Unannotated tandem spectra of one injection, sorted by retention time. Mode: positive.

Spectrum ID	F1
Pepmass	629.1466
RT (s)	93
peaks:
337.059;100%
315.076;13%
338.067;11%
279.051;5%
339.067;3%
629.146;2%
132.000;1%
280.061;1%
412.961;1%
END

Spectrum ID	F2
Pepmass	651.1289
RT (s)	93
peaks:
315.077;100%
359.042;53%
651.132;26%
316.081;12%
360.041;8%
301.038;6%
269.056;5%
337.059;4%
403.008;2%
361.036;2%
287.046;2%
381.025;2%
338.052;2%
317.075;2%
357.004;2%
331.043;1%
270.042;1%
302.031;1%
438.960;1%
257.042;1%
320.966;1%
END

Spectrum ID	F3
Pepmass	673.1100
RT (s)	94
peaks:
673.111;100%
315.078;51%
337.062;31%
381.022;22%
331.051;15%
316.079;8%
279.052;7%
382.023;6%
375.003;6%
359.042;5%
323.019;5%
454.942;4%
484.032;3%
418.970;3%
301.023;3%
317.086;2%
509.887;2%
412.945;2%
432.351;2%
255.034;2%
383.946;2%
308.984;2%
398.012;2%
438.980;2%
314.775;2%
324.012;2%
632.174;2%
495.047;2%
END

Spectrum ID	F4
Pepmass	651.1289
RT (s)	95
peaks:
315.076;100%
359.038;71%
651.123;26%
269.050;14%
360.037;11%
316.082;9%
301.031;8%
337.059;8%
317.078;5%
302.030;3%
403.003;3%
361.038;3%
356.030;2%
271.050;2%
374.989;2%
649.096;2%
517.562;2%
132.045;2%
353.024;2%
303.029;2%
472.983;2%
257.066;2%
314.733;2%
258.086;1%
307.036;1%
356.998;1%
276.023;1%
131.986;1%
END

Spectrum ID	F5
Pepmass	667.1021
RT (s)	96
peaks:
375.015;100%
315.081;53%
667.093;44%
331.046;29%
376.004;12%
353.029;12%
332.057;4%
377.023;4%
91.003;3%
247.046;3%
500.323;3%
303.020;3%
337.072;3%
367.989;3%
316.085;3%
349.073;3%
317.069;3%
291.009;3%
356.984;3%
499.922;3%
244.236;2%
508.043;2%
643.044;2%
46.899;2%
320.763;2%
391.986;2%
314.810;2%
383.979;2%
END

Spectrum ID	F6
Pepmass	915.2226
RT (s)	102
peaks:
331.053;100%
333.052;77%
315.075;42%
332.071;20%
353.009;18%
624.132;16%
625.163;16%
334.045;15%
293.100;14%
645.121;14%
287.078;12%
263.086;11%
331.847;11%
337.054;10%
627.144;10%
670.098;9%
305.058;8%
294.096;8%
560.977;7%
704.250;7%
673.106;6%
624.779;5%
668.107;5%
744.979;5%
626.902;4%
699.816;4%
260.747;4%
651.154;3%
END

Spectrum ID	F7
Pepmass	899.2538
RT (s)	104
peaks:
315.083;100%
316.078;29%
317.069;20%
293.093;13%
609.136;12%
318.086;9%
294.094;8%
412.987;8%
322.016;7%
512.508;6%
511.187;5%
676.050;5%
317.186;4%
760.542;4%
610.166;4%
314.964;3%
700.153;3%
608.887;3%
733.032;3%
609.824;2%
751.048;2%
315.743;2%
375.013;2%
314.667;1%
319.689;1%
END

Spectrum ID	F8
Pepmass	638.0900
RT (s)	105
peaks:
293.094;100%
294.103;16%
132.061;12%
114.051;9%
160.050;3%
349.006;3%
130.095;3%
332.061;2%
392.979;2%
315.123;2%
295.092;2%
525.976;2%
274.039;2%
346.016;2%
348.046;2%
638.088;2%
618.768;2%
133.062;2%
296.195;1%
88.027;1%
322.830;1%
347.017;1%
292.747;1%
END

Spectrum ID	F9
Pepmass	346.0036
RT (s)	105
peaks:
302.014;100%
112.103;51%
97.074;19%
96.957;16%
139.998;15%
95.054;14%
96.079;13%
298.042;13%
114.976;11%
130.967;11%
134.993;11%
258.018;10%
132.971;9%
115.975;8%
111.087;7%
126.141;6%
172.024;6%
136.054;4%
301.853;4%
256.068;4%
301.360;4%
302.295;3%
113.992;3%
299.985;3%
END

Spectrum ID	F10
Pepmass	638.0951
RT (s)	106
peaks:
293.096;100%
132.062;12%
294.105;10%
348.067;6%
347.012;5%
315.065;2%
295.106;2%
340.038;2%
114.073;2%
104.101;1%
133.055;1%
160.055;1%
102.061;1%
337.065;1%
349.019;1%
280.007;1%
293.762;1%
602.042;1%
END

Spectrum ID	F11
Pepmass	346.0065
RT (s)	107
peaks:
302.021;100%
112.098;63%
258.028;53%
136.061;20%
133.983;16%
98.973;13%
97.082;13%
282.281;12%
303.006;12%
145.990;12%
98.061;11%
111.080;11%
113.979;11%
116.982;10%
301.321;10%
112.996;10%
114.969;9%
130.002;9%
187.012;9%
102.901;7%
127.987;7%
99.087;7%
97.966;6%
176.002;6%
285.005;6%
259.038;5%
169.033;5%
306.077;5%
END

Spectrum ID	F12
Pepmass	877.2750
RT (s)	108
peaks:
293.096;100%
294.101;92%
295.121;36%
353.049;20%
331.045;19%
337.050;18%
412.940;17%
646.110;14%
543.019;12%
315.073;10%
353.663;10%
315.682;10%
694.109;10%
859.771;10%
326.964;9%
293.242;8%
291.861;6%
294.846;4%
772.223;3%
END

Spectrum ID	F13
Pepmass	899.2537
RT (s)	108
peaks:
315.071;100%
316.085;79%
317.071;54%
293.090;21%
607.141;21%
287.050;15%
318.075;10%
331.045;8%
610.127;8%
314.718;8%
640.935;8%
586.411;6%
333.802;5%
608.333;2%
END

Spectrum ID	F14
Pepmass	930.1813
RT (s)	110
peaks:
293.092;100%
348.067;69%
295.089;40%
294.090;33%
629.165;22%
640.082;22%
692.244;22%
783.742;18%
663.964;17%
674.616;17%
315.098;17%
641.266;17%
639.078;15%
473.371;12%
784.983;11%
638.071;10%
510.914;10%
408.033;9%
417.378;9%
630.504;9%
343.896;8%
300.983;7%
559.014;6%
315.976;5%
637.918;5%
659.867;4%
END

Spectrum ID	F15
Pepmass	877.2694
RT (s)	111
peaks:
293.098;100%
294.083;32%
295.096;22%
160.071;10%
334.098;10%
132.063;10%
669.059;9%
614.042;9%
676.045;8%
371.443;8%
682.055;6%
171.974;5%
294.963;5%
331.080;5%
59.915;4%
293.785;4%
297.694;2%
END

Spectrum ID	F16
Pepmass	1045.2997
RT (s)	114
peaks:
293.095;100%
585.185;22%
294.098;14%
586.178;6%
315.086;4%
295.100;3%
587.195;2%
629.127;1%
687.769;1%
930.191;1%
753.239;1%
331.053;1%
292.968;1%
608.210;1%
414.955;1%
295.679;1%
389.934;1%
754.214;1%
END

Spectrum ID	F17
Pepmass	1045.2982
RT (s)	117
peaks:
293.094;100%
585.183;23%
294.097;18%
315.079;11%
586.180;5%
655.702;2%
337.059;2%
954.213;2%
316.069;2%
160.056;2%
442.184;2%
607.147;2%
753.488;1%
608.146;1%
296.098;1%
737.979;1%
753.203;1%
1045.294;1%
295.106;1%
660.060;1%
783.036;1%
676.091;1%
293.780;1%
878.271;1%
461.126;1%
578.521;1%
796.154;1%
END

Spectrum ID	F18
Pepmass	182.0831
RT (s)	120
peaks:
91.046;100%
136.073;58%
119.045;45%
95.044;35%
123.039;35%
107.047;28%
109.064;11%
96.051;8%
108.048;8%
147.049;7%
122.054;7%
137.073;6%
117.053;6%
120.046;5%
101.077;5%
92.056;5%
113.965;4%
122.935;3%
91.951;2%
100.963;2%
END

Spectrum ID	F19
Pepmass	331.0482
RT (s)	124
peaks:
331.049;100%
286.353;36%
287.042;20%
156.046;17%
46.910;14%
315.077;10%
210.065;6%
END

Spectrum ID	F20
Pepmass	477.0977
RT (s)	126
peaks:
302.023;100%
346.008;59%
303.015;13%
298.031;8%
347.130;8%
114.964;7%
101.960;7%
293.104;7%
112.096;7%
114.000;6%
346.293;6%
99.084;6%
347.003;6%
130.977;6%
258.036;6%
116.948;5%
176.967;5%
381.031;5%
345.730;4%
301.863;3%
345.811;3%
256.009;2%
300.690;2%
304.121;2%
118.977;2%
348.026;2%
END

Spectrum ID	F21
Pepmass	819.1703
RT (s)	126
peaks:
293.101;100%
639.102;42%
141.119;25%
347.011;17%
303.093;16%
690.965;15%
645.005;15%
294.118;13%
640.078;13%
646.996;12%
692.000;11%
320.052;9%
296.257;8%
638.088;8%
300.172;7%
443.699;7%
174.872;6%
346.047;6%
640.270;5%
639.642;5%
477.249;4%
END

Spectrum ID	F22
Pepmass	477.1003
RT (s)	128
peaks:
346.006;100%
302.013;62%
347.016;24%
112.095;19%
343.998;9%
102.972;8%
285.016;8%
99.936;7%
97.071;7%
303.002;7%
258.034;7%
111.089;7%
432.969;6%
267.073;6%
421.974;6%
431.113;6%
304.018;6%
347.953;5%
310.820;5%
129.985;5%
461.240;4%
300.365;4%
346.816;3%
114.923;2%
301.727;2%
154.893;2%
301.826;2%
400.042;2%
END

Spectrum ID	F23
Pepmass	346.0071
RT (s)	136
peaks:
112.097;100%
302.013;94%
258.028;42%
303.021;28%
97.075;28%
111.094;18%
259.032;12%
289.153;11%
131.010;9%
117.956;8%
302.125;8%
136.052;8%
290.025;8%
99.088;8%
304.013;8%
95.055;8%
113.955;8%
100.953;8%
135.997;7%
98.072;7%
133.987;7%
284.019;7%
125.954;7%
314.156;6%
291.031;6%
97.954;6%
128.945;5%
115.976;5%
END

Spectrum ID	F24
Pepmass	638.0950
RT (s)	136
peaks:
293.099;100%
294.094;13%
132.063;11%
114.054;5%
160.053;4%
347.012;3%
295.107;3%
349.034;3%
113.104;2%
346.007;2%
136.063;2%
459.393;2%
82.881;1%
161.094;1%
296.112;1%
609.293;1%
115.048;1%
297.056;1%
293.807;1%
116.071;1%
286.003;1%
END

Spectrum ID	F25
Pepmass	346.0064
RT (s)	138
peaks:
112.097;100%
302.019;80%
97.070;47%
258.027;29%
303.016;23%
111.090;21%
304.022;16%
99.090;11%
95.058;9%
309.108;7%
101.966;7%
113.105;6%
132.013;6%
111.982;6%
156.077;6%
98.074;6%
126.949;6%
145.993;6%
94.058;5%
120.070;5%
114.927;5%
117.956;5%
130.962;5%
260.044;5%
169.995;5%
342.069;5%
114.118;5%
212.018;5%
END

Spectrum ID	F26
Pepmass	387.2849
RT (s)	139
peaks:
387.280;100%
109.058;48%
303.003;14%
254.194;9%
271.184;8%
335.273;6%
355.026;6%
307.246;6%
100.914;5%
302.035;5%
108.959;4%
110.047;4%
267.254;2%
END

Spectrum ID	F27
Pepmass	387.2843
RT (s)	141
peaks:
343.025;100%
308.255;90%
109.102;87%
361.162;81%
323.987;79%
357.183;73%
357.332;71%
272.198;69%
100.075;56%
290.215;54%
302.018;33%
68.904;29%
306.170;15%
355.974;10%
END

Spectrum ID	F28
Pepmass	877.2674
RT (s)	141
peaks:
293.093;100%
294.101;21%
295.099;20%
132.069;11%
134.037;9%
489.946;9%
645.123;9%
464.486;5%
294.884;3%
END

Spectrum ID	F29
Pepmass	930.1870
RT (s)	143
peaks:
293.092;100%
639.095;57%
295.094;46%
641.119;31%
640.120;23%
133.062;22%
294.083;20%
296.093;19%
303.029;18%
115.014;16%
349.014;16%
295.224;14%
335.026;13%
760.574;6%
END

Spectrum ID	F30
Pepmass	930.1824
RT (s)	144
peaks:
293.099;100%
639.097;90%
315.078;54%
114.049;46%
294.096;44%
641.160;39%
304.008;37%
349.017;37%
640.099;37%
276.280;36%
347.080;36%
638.117;35%
295.111;34%
331.137;32%
296.091;30%
674.046;30%
348.078;24%
316.232;21%
716.256;21%
638.729;13%
293.788;12%
348.760;12%
293.301;10%
646.924;7%
294.338;6%
292.279;4%
END

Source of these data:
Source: Homo sapiens
Instrument: micrOTOF-Q II
Study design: Cells infected with SARS-CoV-2 are studied by metabolomics and lipidomics using HPLC-MS to find biomarkers of the inflammatory condition.
Title: Study on the metabolomics and lipidomics approach of cells infected by SARS-CoV-2 virus
Accession: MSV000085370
